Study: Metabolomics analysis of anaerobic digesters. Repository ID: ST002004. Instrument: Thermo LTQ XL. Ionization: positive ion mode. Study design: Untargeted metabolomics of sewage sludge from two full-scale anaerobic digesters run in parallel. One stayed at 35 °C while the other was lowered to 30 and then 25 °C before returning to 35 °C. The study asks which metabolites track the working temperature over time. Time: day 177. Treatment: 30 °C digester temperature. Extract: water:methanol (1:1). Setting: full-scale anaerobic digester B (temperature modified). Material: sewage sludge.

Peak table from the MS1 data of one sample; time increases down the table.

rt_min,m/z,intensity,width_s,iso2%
0.06,59.060,4.0e5,7,-
0.09,60.044,3.4e5,5,-
0.09,88.075,3.3e5,8,-
0.09,268.097,1.3e4,4,-
0.13,60.044,4.1e5,11,-
0.17,104.992,1.9e4,6,-
0.19,326.068,1.1e4,10,-
0.20,118.086,1.3e4,8,-
0.22,59.060,4.1e5,8,-
0.22,105.042,1.6e4,27,-
0.23,88.075,3.2e5,9,-
0.23,325.072,1.7e4,12,-
0.28,325.073,1.3e4,8,-
0.28,165.113,8.6e3,21,-
0.31,104.992,1.6e4,9,-
0.36,59.060,3.3e5,14,-
0.36,88.075,3.2e5,17,-
0.38,198.922,7.9e3,27,-
0.39,260.933,3.5e4,11,-
0.39,277.960,1.4e4,11,-
0.39,268.097,1.3e4,17,46
0.41,330.209,1.4e5,6,-
0.41,344.225,9.8e4,6,-
0.41,358.241,2.6e4,6,-
0.41,389.094,1.1e4,8,-
0.41,180.977,9.4e3,11,-
0.41,269.104,8.8e3,12,-
0.41,365.154,7.9e3,7,-
0.42,268.103,1.9e5,8,3
0.42,316.194,2.3e4,7,-
0.42,351.139,1.2e4,7,-
0.42,114.091,1.2e4,22,-
0.42,380.337,9.5e3,12,-
0.45,576.464,1.5e4,5,-
0.45,590.480,1.3e4,6,-
0.47,620.491,1.6e4,5,-
0.47,286.106,1.4e4,14,-
0.47,577.467,9.2e3,4,-
0.47,606.475,8.4e3,4,-
0.48,60.044,3.6e5,6,-
0.48,104.992,2.1e4,4,-
0.48,182.948,2.0e4,16,-
0.48,634.507,1.5e4,6,-
0.48,80.948,9.0e3,14,-
0.50,83.060,2.2e4,16,-
0.50,118.086,1.5e4,7,-
0.50,120.966,1.2e4,9,-
0.53,310.241,8.7e3,6,-
0.55,427.377,6.1e4,6,-
0.55,279.159,2.4e4,7,-
0.55,391.284,2.4e4,7,-
0.56,294.206,3.1e4,5,-
0.56,429.372,2.3e4,6,-
0.56,536.437,1.8e4,6,-
0.56,414.285,1.6e4,5,-
0.56,512.415,1.4e4,7,-
0.56,481.472,8.3e3,4,-
0.58,270.279,2.5e4,4,-
0.58,152.959,1.9e4,4,-
0.58,267.172,1.8e4,6,-
0.58,254.154,1.7e4,6,-
0.58,105.042,1.6e4,27,-
0.58,300.253,1.4e4,6,-
0.58,537.440,1.3e4,5,-
0.58,313.248,1.0e4,4,-
0.58,399.251,9.9e3,4,-
0.58,297.242,9.4e3,5,-
0.58,295.227,8.2e3,7,-
0.59,372.274,7.8e4,5,-
0.59,289.273,1.9e4,5,-
0.59,393.286,1.8e4,4,-
0.59,306.300,1.6e4,5,-
0.59,270.242,1.6e4,6,-
0.59,568.427,1.3e4,6,-
0.59,107.070,1.1e4,6,-
0.59,277.128,9.4e3,6,-
0.59,309.242,9.0e3,7,-
0.59,325.237,8.0e3,6,-
0.61,59.060,3.2e5,13,-
0.61,338.341,2.6e4,5,-
0.61,552.534,1.8e4,4,-
0.61,538.518,1.8e4,6,-
0.61,566.550,1.8e4,7,-
0.61,555.553,1.4e4,4,-
0.61,245.132,1.3e4,5,-
0.61,580.565,9.7e3,4,-
0.62,350.326,1.4e5,5,-
0.62,333.300,7.7e4,5,-
0.62,151.096,5.3e4,5,-
0.62,364.342,4.0e4,6,-
0.62,540.535,3.9e4,5,-
0.62,526.519,2.2e4,5,-
0.62,554.550,2.2e4,6,-
0.62,568.566,1.8e4,5,-
0.62,286.143,1.6e4,4,-
0.62,391.342,1.6e4,7,-
0.62,308.170,1.5e4,5,-
0.62,104.992,1.5e4,15,-
0.62,371.256,1.2e4,8,-
0.62,512.503,1.2e4,6,-
0.62,227.128,1.2e4,6,-
0.62,397.294,1.1e4,20,-
0.62,355.282,1.0e4,6,-
0.62,340.321,8.4e3,4,-
0.64,432.238,2.1e5,5,-
0.64,415.211,1.5e5,5,-
0.64,336.311,1.1e5,5,-
0.64,228.232,6.4e4,5,-
0.64,319.284,5.8e4,6,-
0.64,453.167,2.9e4,5,-
0.64,308.280,2.2e4,4,-
0.64,347.315,2.2e4,5,-
0.64,291.253,1.6e4,6,-
0.64,466.409,1.4e4,7,-
0.64,249.206,1.2e4,5,-
0.64,341.266,1.2e4,5,-
0.64,378.322,1.1e4,9,-
0.64,325.073,7.8e3,19,-
0.65,377.326,2.9e4,5,-
0.65,408.368,2.8e4,6,-
0.65,473.264,1.9e4,6,-
0.65,369.170,1.3e4,7,-
0.65,268.097,1.3e4,5,-
0.65,105.070,8.9e3,4,-
0.65,524.451,7.7e3,6,-
0.67,425.136,7.4e4,5,7
0.67,394.353,6.0e4,5,-
0.67,445.233,5.7e4,5,-
0.67,570.544,3.1e4,5,-
0.67,584.560,2.5e4,5,-
0.67,474.248,2.0e4,4,-
0.67,556.528,1.6e4,4,-
0.67,159.043,1.4e4,7,-
0.67,542.514,1.1e4,7,-
0.67,330.264,1.0e4,5,-
0.67,401.267,9.9e3,4,-
0.67,305.268,7.6e3,6,-
0.69,380.337,8.5e4,5,-
0.69,228.196,8.4e4,5,-
0.69,363.310,4.4e4,5,-
0.69,268.227,2.5e4,6,-
0.69,352.306,1.9e4,5,-
0.69,335.279,1.5e4,8,-
0.69,319.263,1.4e4,7,-
0.69,130.159,1.3e4,8,-
0.69,409.162,1.1e4,4,-
0.69,301.252,9.1e3,6,-
0.70,317.247,2.2e4,9,-
0.72,243.170,2.2e5,5,-
0.72,237.102,1.4e4,5,-
0.72,281.126,1.1e4,5,-
0.72,482.368,1.0e4,5,-
0.72,80.993,9.0e3,8,-
0.73,88.075,2.4e5,4,-
0.73,244.227,1.5e5,5,-
0.73,207.159,6.8e4,5,-
0.73,438.378,5.1e4,6,-
0.73,214.180,1.1e4,7,-
0.73,162.946,1.0e4,5,-
0.73,510.435,9.6e3,8,-
0.75,424.363,8.9e4,4,-
0.75,231.159,2.3e4,6,-
0.75,452.394,2.1e4,8,-
0.75,224.185,1.5e4,5,-
0.75,249.169,1.5e4,6,-
0.75,208.154,8.8e3,4,-
0.76,286.237,1.4e5,5,-
0.76,81.988,4.5e4,4,-
0.76,152.959,3.8e4,3,-
0.76,324.238,2.8e4,5,-
0.76,396.332,2.0e4,3,-
0.76,168.933,1.5e4,4,-
0.76,271.151,1.0e4,5,-
0.76,212.164,9.8e3,4,-
0.76,230.211,9.4e3,5,-
0.76,598.452,8.9e3,5,-
0.78,502.373,6.7e4,5,-
0.78,144.982,6.3e4,5,-
0.78,159.043,3.9e4,5,-
0.78,382.280,2.4e4,8,-
0.78,142.016,2.4e4,4,-
0.78,440.321,2.3e4,7,-
0.78,498.363,1.9e4,5,-
0.78,540.410,8.9e3,11,-
0.79,64.015,4.4e5,9,-
0.79,251.185,3.2e5,4,-
0.79,88.075,2.7e5,5,-
0.79,285.254,2.0e5,3,-
0.79,309.227,1.4e5,3,-
0.79,468.389,1.0e5,3,-
0.79,482.405,7.5e4,4,-
0.79,284.258,5.2e4,3,-
0.79,496.420,4.3e4,4,-
0.79,111.066,3.6e4,13,-
0.79,273.167,3.4e4,4,-
0.79,298.274,2.3e4,3,-
0.79,146.980,2.0e4,7,-
0.79,268.097,1.6e4,7,-
0.79,614.447,1.3e4,6,-
0.79,200.902,1.2e4,10,-
0.81,295.227,1.8e5,4,-
0.81,297.242,1.7e5,3,-
0.81,193.143,1.2e5,4,-
0.81,500.379,1.2e5,3,-
0.81,512.415,1.1e5,3,-
0.81,287.117,1.0e5,5,-
0.81,442.337,1.0e5,4,-
0.81,558.420,9.6e4,3,-
0.81,556.441,8.6e4,4,-
0.81,311.222,7.6e4,3,-
0.81,616.462,7.5e4,3,-
0.81,384.296,7.1e4,3,-
0.81,526.430,6.9e4,5,-
0.81,546.400,6.0e4,4,-
0.81,293.211,6.0e4,3,-
0.81,674.505,5.7e4,3,-
0.81,590.425,5.6e4,4,-
0.81,279.232,4.6e4,3,-
0.81,540.447,2.8e4,5,-
0.81,331.209,2.4e4,6,-
0.81,198.149,2.3e4,5,-
0.81,389.250,2.3e4,3,-
0.81,440.358,2.2e4,4,-
0.81,312.254,1.8e4,3,-
0.81,115.075,1.1e4,6,-
0.81,373.306,1.0e4,4,-
0.81,300.216,9.8e3,6,-
0.82,284.222,6.2e4,4,-
0.82,114.091,4.3e4,5,-
0.82,713.067,3.1e4,3,-
0.82,244.190,3.0e4,4,-
0.82,308.096,2.2e4,7,-
0.82,173.092,2.2e4,4,-
0.82,289.162,1.8e4,4,-
0.82,556.404,1.6e4,9,-
0.82,66.149,1.2e4,8,-
0.82,242.175,1.2e4,5,-
0.82,269.101,1.1e4,9,-
0.82,259.151,1.1e4,5,-
0.84,300.289,1.5e5,4,-
0.84,256.263,7.2e4,4,-
0.84,316.284,5.4e4,7,-
0.84,118.086,3.6e4,15,-
0.84,140.001,2.3e4,3,-
0.84,246.206,2.2e4,15,-
0.84,181.028,1.8e4,6,-
0.84,328.321,1.6e4,6,-
0.84,254.241,1.3e4,4,-
0.84,163.132,7.8e3,11,-
0.85,60.044,3.9e5,25,-
0.85,406.202,3.1e5,5,2
0.85,326.378,3.5e4,4,-
0.85,165.109,2.0e4,15,-
0.85,168.960,1.5e4,3,-
0.85,296.135,1.2e4,4,-
0.87,165.113,2.2e4,8,-
0.88,123.091,1.4e5,8,-
0.88,101.071,5.8e4,8,-
0.88,304.300,2.4e4,6,-
0.90,242.284,2.9e5,5,-
0.91,358.367,1.8e4,10,-
0.91,81.044,1.2e4,40,-
0.93,356.352,1.6e4,11,-
0.93,199.180,8.9e3,22,-
0.94,74.096,6.4e4,33,-
0.94,330.336,2.4e4,11,-
0.94,227.175,2.3e4,15,-
0.94,124.087,2.0e4,16,-
0.94,302.305,1.5e4,16,-
0.94,279.159,1.2e4,38,-
0.94,95.060,7.6e3,9,-
0.96,399.259,1.0e4,5,-
0.96,334.295,9.1e3,5,-
0.97,60.044,1.8e5,7,-
0.99,105.042,8.1e3,5,-
1.00,122.096,1.2e4,9,-
1.02,79.989,1.7e5,18,-
1.02,165.113,1.5e4,5,-
1.05,88.075,8.8e4,19,-
1.05,196.067,9.0e3,7,-
1.08,287.116,1.8e4,11,-
1.11,173.078,1.4e4,8,-
1.12,207.159,1.3e4,49,-
1.14,122.096,1.3e4,22,-
1.14,512.414,8.7e3,19,-
1.15,719.058,4.3e4,56,-
1.15,127.050,2.4e4,22,-
1.15,716.060,1.1e4,24,-
1.15,105.042,8.4e3,9,-
1.15,344.041,7.9e3,25,-
1.17,378.321,1.3e4,14,-
1.17,105.090,1.1e4,25,-
1.17,607.032,8.1e3,5,-
1.18,64.015,2.5e5,5,-
1.18,181.037,4.9e4,15,-
1.18,415.324,9.2e3,14,-
1.20,177.043,1.7e5,47,-
1.20,179.040,1.5e5,47,-
1.20,287.030,7.9e3,7,-
1.21,217.104,3.3e4,32,-
1.24,151.096,5.9e4,27,-
1.24,215.175,2.0e4,20,-
1.26,168.122,3.1e4,27,-
1.26,230.046,1.5e4,29,-
1.27,59.060,4.0e5,6,-
1.27,88.063,1.7e4,15,-
1.29,709.073,9.2e4,54,-
1.29,71.037,1.1e4,15,-
1.31,82.052,8.8e3,22,-
1.32,59.060,4.2e5,10,-
1.32,287.044,3.8e4,54,-
1.32,212.149,3.7e4,35,-
1.32,712.066,1.5e4,20,-
1.32,256.263,1.3e4,15,-
1.32,285.032,9.7e3,27,-
1.32,89.059,9.2e3,28,-
1.34,713.067,2.1e5,55,-
1.34,336.053,3.7e4,55,-
1.34,707.076,2.3e4,51,-
1.34,196.067,9.6e3,21,-
1.37,232.043,1.7e4,42,-
1.37,141.066,8.2e3,38,-
1.38,60.044,2.0e5,21,-
1.38,459.350,1.1e4,54,-
1.40,195.122,2.6e5,31,-
1.40,338.050,7.8e4,53,-
1.40,105.042,1.1e4,10,-
1.40,710.069,8.0e3,21,-
1.40,105.090,7.8e3,10,-
1.41,83.060,5.7e4,35,-
1.41,496.420,9.3e3,33,-
1.43,199.180,8.9e3,16,-
1.43,234.040,8.4e3,40,-
1.46,194.070,9.6e3,36,-
1.47,59.060,3.7e5,5,-
1.47,60.044,2.3e5,5,-
1.47,101.071,2.0e4,9,-
1.47,124.040,7.9e3,20,-
1.49,64.015,2.9e5,5,-
1.49,175.096,3.2e4,24,-
1.49,56.049,7.6e3,23,-
1.50,114.091,1.8e4,17,-
1.52,287.116,1.4e4,10,-
1.52,512.414,7.7e3,47,-
1.53,79.989,2.7e5,16,-
1.53,60.044,2.4e5,4,-
1.53,210.133,1.6e4,30,-
1.55,59.060,3.7e5,8,-
1.55,438.378,1.9e4,55,-
1.55,721.055,1.4e4,23,-
1.55,142.016,1.2e4,19,-
1.55,243.287,8.4e3,17,-
1.56,240.152,9.2e3,37,-
1.59,105.042,8.5e3,8,-
1.59,554.014,7.6e3,7,-
1.61,134.081,8.6e3,24,-
1.64,239.149,8.6e4,51,-
1.64,81.044,9.4e3,28,-
1.64,215.089,9.1e3,5,-
1.64,344.041,7.8e3,14,-
1.65,711.070,1.9e5,55,-
1.65,340.047,5.8e4,55,-
1.65,502.372,4.0e4,75,-
1.65,342.044,2.3e4,53,-
1.65,306.263,1.9e4,31,-
1.65,289.041,1.5e4,35,-
1.65,658.051,9.1e3,16,-
1.67,59.060,3.6e5,6,-
1.67,74.096,4.1e4,26,-
1.67,88.063,1.5e4,17,-
1.67,590.424,1.1e4,27,-
1.68,164.110,2.2e5,30,-
1.68,60.044,1.9e5,9,-
1.68,256.175,4.7e4,49,-
1.70,715.064,1.6e5,55,-
1.70,283.049,4.4e4,36,-
1.70,526.430,1.3e4,19,-
1.70,714.063,1.1e4,47,-
1.72,717.061,9.4e4,53,-
1.72,285.046,6.2e4,52,-
1.72,232.043,1.9e4,9,-
1.73,546.399,2.3e4,32,-
1.73,452.394,9.7e3,6,-
1.73,67.029,7.8e3,9,-
1.75,358.367,8.8e3,18,-
1.75,196.067,7.9e3,15,-
1.76,114.091,1.3e4,27,-
1.76,354.285,8.4e3,30,-
1.78,305.156,9.9e3,23,-
1.81,547.402,8.7e3,56,-
1.82,136.061,9.2e4,5,-
1.82,124.086,1.3e4,44,-
1.84,60.044,2.4e5,4,-
1.84,261.130,3.4e4,27,-
1.85,79.989,2.6e5,6,-
1.85,419.276,8.0e3,16,-
1.87,81.987,1.3e4,7,-
1.90,266.124,6.4e4,27,-
1.91,168.065,1.1e4,28,-
1.93,64.015,3.2e5,3,-
